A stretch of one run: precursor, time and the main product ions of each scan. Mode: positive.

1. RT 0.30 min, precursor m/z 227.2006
63.013 | 1; 95.085 | 1; 100.112 | 4; 101.882 | 1; 114.091 | 2; 185.096 | 2; 185.132 | 1; 199.112 | 3; 209.164 | 10; 227.201 | 100

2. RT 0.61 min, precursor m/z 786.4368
80.947 | 22; 198.861 | 32; 254.823 | 24; 256.820 | 100; 258.817 | 89; 260.813 | 19; 314.777 | 19; 316.775 | 36; 374.731 | 25; 376.726 | 20

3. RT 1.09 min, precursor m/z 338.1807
74.060 | 10; 118.086 | 26; 130.086 | 53; 144.101 | 12; 160.096 | 85; 288.143 | 22; 306.154 | 100; 320.073 | 10; 320.118 | 17; 320.169 | 22

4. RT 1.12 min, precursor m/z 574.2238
221.091 | 8; 222.075 | 67; 224.091 | 100; 238.107 | 27; 242.101 | 13; 333.128 | 69; 415.130 | 8; 460.166 | 12; 474.143 | 8; 506.174 | 16

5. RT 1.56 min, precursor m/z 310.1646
251.103 | 29; 265.117 | 39; 266.102 | 24; 267.132 | 15; 275.101 | 15; 279.095 | 23; 293.077 | 20; 293.112 | 100; 293.159 | 86; 294.098 | 25

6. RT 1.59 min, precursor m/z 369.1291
305.113 | 8; 307.128 | 8; 319.091 | 11; 323.122 | 10; 333.109 | 14; 337.102 | 10; 351.118 | 100; 351.154 | 9; 352.100 | 5; 369.125 | 94

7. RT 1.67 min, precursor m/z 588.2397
222.075 | 100; 224.091 | 91; 233.092 | 8; 235.106 | 10; 238.106 | 52; 242.102 | 9; 347.143 | 51; 460.168 | 8; 488.162 | 11; 520.190 | 27

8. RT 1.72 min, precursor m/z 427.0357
212.055 | 4; 244.081 | 5; 253.118 | 4; 269.112 | 78; 271.128 | 31; 285.107 | 7; 299.123 | 13; 300.130 | 6; 409.118 | 5; 427.035 | 100

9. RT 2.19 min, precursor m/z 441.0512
253.117 | 3; 258.095 | 5; 271.090 | 4; 283.127 | 79; 285.143 | 38; 297.143 | 4; 299.122 | 8; 313.138 | 14; 314.145 | 4; 441.049 | 100

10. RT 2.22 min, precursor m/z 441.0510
226.070 | 4; 258.096 | 5; 271.092 | 5; 283.128 | 85; 285.143 | 40; 297.143 | 4; 299.123 | 7; 313.138 | 15; 314.146 | 5; 441.050 | 100

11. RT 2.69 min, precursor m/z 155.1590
91.054 | 17; 92.060 | 29; 121.097 | 77; 155.158 | 100

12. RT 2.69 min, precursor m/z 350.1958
222.148 | 1; 286.106 | 1; 304.119 | 2; 318.099 | 1; 318.140 | 1; 332.115 | 4; 332.154 | 3; 332.186 | 2; 333.143 | 1; 350.195 | 100

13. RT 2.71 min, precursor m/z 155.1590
91.054 | 16; 92.060 | 27; 121.097 | 71; 155.158 | 100

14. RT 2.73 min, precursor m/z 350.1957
222.147 | 1; 290.099 | 1; 304.117 | 2; 318.094 | 1; 318.145 | 1; 332.113 | 4; 332.152 | 3; 332.187 | 2; 333.142 | 2; 350.193 | 100

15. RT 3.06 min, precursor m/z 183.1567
165.146 | 100; 183.157 | 8

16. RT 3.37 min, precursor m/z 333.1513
316.188 | 1; 333.150 | 100

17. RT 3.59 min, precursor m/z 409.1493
331.126 | 11; 345.141 | 9; 349.137 | 15; 359.123 | 13; 363.151 | 13; 377.131 | 27; 377.170 | 13; 391.147 | 24; 391.193 | 16; 409.155 | 100

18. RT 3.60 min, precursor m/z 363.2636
331.128 | 1; 363.263 | 100

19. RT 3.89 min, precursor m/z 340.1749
88.039 | 9; 140.070 | 9; 166.085 | 6; 234.148 | 7; 262.143 | 13; 280.153 | 100; 294.171 | 18; 308.113 | 8; 322.129 | 9; 340.176 | 93

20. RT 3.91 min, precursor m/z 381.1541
307.126 | 9; 321.142 | 15; 331.126 | 11; 335.159 | 9; 339.154 | 13; 349.137 | 35; 349.174 | 13; 363.151 | 30; 363.190 | 13; 381.156 | 100

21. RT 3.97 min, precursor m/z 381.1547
243.080 | 41; 316.117 | 95; 317.118 | 59; 321.142 | 21; 339.156 | 19; 348.143 | 36; 349.139 | 60; 349.174 | 29; 363.150 | 32; 381.159 | 100

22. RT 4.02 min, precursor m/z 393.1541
319.129 | 3; 333.144 | 6; 347.162 | 6; 361.098 | 3; 361.140 | 13; 361.177 | 5; 375.107 | 5; 375.154 | 10; 375.194 | 8; 393.159 | 100

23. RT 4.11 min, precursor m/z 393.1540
315.129 | 3; 319.126 | 4; 333.143 | 7; 347.157 | 4; 361.097 | 3; 361.136 | 14; 361.174 | 10; 375.151 | 10; 375.190 | 7; 393.155 | 100

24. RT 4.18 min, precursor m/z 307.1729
185.136 | 100; 186.139 | 8; 307.172 | 71

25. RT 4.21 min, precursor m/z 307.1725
185.136 | 100; 186.139 | 8; 307.172 | 80

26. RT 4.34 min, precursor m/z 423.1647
175.074 | 8; 361.123 | 6; 361.161 | 6; 363.155 | 10; 379.133 | 7; 391.150 | 18; 391.186 | 6; 405.156 | 13; 405.198 | 8; 423.166 | 100

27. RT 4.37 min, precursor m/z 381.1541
289.113 | 9; 299.102 | 17; 303.128 | 11; 317.109 | 20; 321.141 | 17; 331.128 | 51; 349.136 | 58; 349.175 | 12; 363.149 | 23; 381.149 | 100

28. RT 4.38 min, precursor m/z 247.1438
174.090 | 5; 187.074 | 4; 187.111 | 6; 202.122 | 91; 204.137 | 3; 212.106 | 10; 218.104 | 4; 229.136 | 5; 230.117 | 42; 247.145 | 100

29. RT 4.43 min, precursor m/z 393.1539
219.112 | 46; 295.246 | 56; 333.143 | 98; 347.157 | 37; 357.108 | 62; 361.141 | 100; 361.179 | 85; 375.109 | 94; 375.151 | 73; 375.193 | 55

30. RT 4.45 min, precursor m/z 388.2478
325.126 | 1; 328.117 | 2; 328.159 | 1; 342.136 | 2; 356.111 | 2; 360.145 | 1; 360.186 | 1; 370.128 | 2; 370.164 | 3; 388.248 | 100

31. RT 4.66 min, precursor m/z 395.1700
317.106 | 7; 335.119 | 10; 335.161 | 10; 351.136 | 9; 363.110 | 10; 363.154 | 23; 363.195 | 10; 377.116 | 11; 377.168 | 16; 395.172 | 100

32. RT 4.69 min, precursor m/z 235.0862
151.038 | 2; 175.074 | 2; 175.111 | 2; 189.090 | 1; 207.077 | 1; 207.116 | 2; 217.100 | 2; 217.122 | 1; 223.049 | 1; 235.086 | 100

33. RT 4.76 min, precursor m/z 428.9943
199.041 | 100; 344.969 | 53; 355.152 | 51; 369.136 | 64; 397.133 | 45; 397.173 | 54; 411.147 | 53

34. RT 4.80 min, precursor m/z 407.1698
333.144 | 7; 343.153 | 8; 347.158 | 10; 361.170 | 6; 363.137 | 9; 375.110 | 8; 375.151 | 15; 389.118 | 9; 389.164 | 14; 407.175 | 100

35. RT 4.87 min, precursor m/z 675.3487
176.106 | 25; 177.110 | 3; 206.117 | 3; 234.112 | 3; 601.346 | 24; 602.350 | 11; 675.346 | 100

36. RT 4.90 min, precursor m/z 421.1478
359.146 | 1; 361.131 | 2; 361.171 | 1; 375.188 | 1; 377.155 | 2; 389.129 | 3; 389.170 | 2; 403.132 | 3; 403.182 | 2; 421.144 | 100

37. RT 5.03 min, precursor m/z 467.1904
167.069 | 45; 389.126 | 48; 404.198 | 100; 407.144 | 64; 417.164 | 52; 423.160 | 69; 435.127 | 73; 435.170 | 70; 449.140 | 77; 449.191 | 76

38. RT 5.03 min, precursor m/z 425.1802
311.126 | 62; 329.138 | 90; 347.113 | 52; 357.131 | 51; 365.166 | 55; 381.148 | 64; 393.108 | 66; 393.167 | 100; 407.120 | 63; 407.179 | 94

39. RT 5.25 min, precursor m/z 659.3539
176.106 | 18; 206.117 | 2; 234.112 | 3; 585.350 | 22; 659.353 | 100

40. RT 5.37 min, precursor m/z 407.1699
157.133 | 8; 200.895 | 10; 329.139 | 9; 343.155 | 9; 347.151 | 9; 361.165 | 9; 375.104 | 8; 375.154 | 10; 389.160 | 13; 407.171 | 100

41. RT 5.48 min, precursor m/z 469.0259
81.033 | 33; 141.054 | 76; 220.954 | 100; 316.208 | 31; 437.141 | 36

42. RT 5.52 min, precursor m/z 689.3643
176.106 | 44; 177.112 | 6; 206.117 | 6; 234.112 | 4; 293.149 | 1; 601.345 | 35; 602.348 | 12; 689.361 | 100

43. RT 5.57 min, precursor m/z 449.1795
371.149 | 2; 387.176 | 3; 389.160 | 3; 405.147 | 3; 405.185 | 3; 417.114 | 2; 417.157 | 4; 431.127 | 3; 431.170 | 4; 449.185 | 100

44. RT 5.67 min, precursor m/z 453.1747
287.102 | 17; 315.124 | 4; 347.122 | 48; 349.174 | 6; 361.134 | 4; 379.150 | 5; 403.143 | 4; 421.150 | 11; 435.167 | 7; 453.173 | 100

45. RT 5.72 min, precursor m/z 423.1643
142.085 | 5; 285.112 | 5; 299.127 | 5; 317.135 | 6; 345.132 | 6; 363.145 | 6; 391.136 | 9; 405.145 | 7; 405.201 | 5; 423.159 | 100

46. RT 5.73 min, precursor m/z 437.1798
313.142 | 4; 327.121 | 5; 341.136 | 5; 345.136 | 4; 359.149 | 5; 393.147 | 6; 405.109 | 5; 405.156 | 6; 419.171 | 9; 437.184 | 100

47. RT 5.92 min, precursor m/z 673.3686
123.897 | 3; 156.101 | 6; 176.106 | 42; 206.116 | 6; 234.110 | 3; 270.891 | 3; 286.714 | 2; 566.124 | 3; 585.351 | 44; 673.368 | 100

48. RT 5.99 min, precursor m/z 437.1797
285.110 | 5; 299.127 | 5; 331.154 | 6; 341.135 | 5; 359.147 | 6; 363.143 | 5; 377.159 | 6; 405.153 | 8; 419.167 | 8; 437.182 | 100

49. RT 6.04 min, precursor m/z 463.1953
311.126 | 5; 401.190 | 5; 403.178 | 5; 417.190 | 5; 419.163 | 9; 431.119 | 8; 431.173 | 7; 445.139 | 5; 445.187 | 7; 463.191 | 100

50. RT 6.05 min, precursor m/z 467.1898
273.110 | 5; 311.126 | 5; 339.121 | 5; 365.119 | 6; 405.187 | 5; 423.152 | 6; 435.121 | 5; 435.165 | 7; 449.180 | 6; 467.195 | 100

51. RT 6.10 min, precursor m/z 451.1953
313.140 | 4; 327.120 | 5; 355.151 | 4; 389.154 | 5; 407.164 | 9; 419.121 | 8; 419.166 | 5; 433.143 | 5; 433.187 | 7; 451.191 | 100

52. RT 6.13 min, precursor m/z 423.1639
303.121 | 4; 313.142 | 4; 327.120 | 4; 331.118 | 5; 345.132 | 5; 363.142 | 5; 379.170 | 5; 391.135 | 9; 405.146 | 5; 423.158 | 100

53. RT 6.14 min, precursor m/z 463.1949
325.143 | 70; 343.154 | 72; 357.167 | 56; 367.154 | 50; 385.165 | 63; 389.163 | 57; 419.159 | 81; 431.122 | 92; 431.175 | 100; 445.186 | 88

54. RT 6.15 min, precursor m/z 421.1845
297.148 | 7; 343.153 | 11; 357.169 | 8; 361.126 | 7; 361.164 | 10; 389.116 | 8; 389.160 | 8; 389.205 | 11; 403.172 | 12; 421.188 | 100

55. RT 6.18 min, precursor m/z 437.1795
299.126 | 5; 313.141 | 4; 327.120 | 6; 331.154 | 5; 341.135 | 5; 359.146 | 7; 387.143 | 4; 405.154 | 8; 419.164 | 7; 437.174 | 100

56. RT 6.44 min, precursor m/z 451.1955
145.101 | 74; 161.096 | 85; 187.109 | 76; 313.142 | 80; 331.147 | 72; 359.148 | 74; 391.179 | 88; 407.162 | 74; 419.122 | 87; 419.173 | 100

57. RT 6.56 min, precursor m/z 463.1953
289.141 | 4; 297.146 | 3; 325.141 | 3; 401.194 | 4; 403.175 | 3; 419.163 | 3; 431.118 | 4; 431.171 | 5; 445.179 | 6; 463.200 | 100

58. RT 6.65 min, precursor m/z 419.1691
171.080 | 4; 197.095 | 6; 341.136 | 5; 341.173 | 6; 359.147 | 7; 375.175 | 5; 387.142 | 6; 401.150 | 4; 401.197 | 5; 419.164 | 100

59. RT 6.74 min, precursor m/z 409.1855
271.133 | 7; 289.142 | 7; 299.127 | 9; 317.139 | 7; 331.154 | 9; 349.168 | 7; 359.147 | 10; 377.116 | 9; 377.157 | 13; 409.187 | 100

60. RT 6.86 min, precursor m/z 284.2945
127.111 | 1; 284.294 | 100

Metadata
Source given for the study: environmental samples
Mass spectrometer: LTQ Orbitrap Elite
Material: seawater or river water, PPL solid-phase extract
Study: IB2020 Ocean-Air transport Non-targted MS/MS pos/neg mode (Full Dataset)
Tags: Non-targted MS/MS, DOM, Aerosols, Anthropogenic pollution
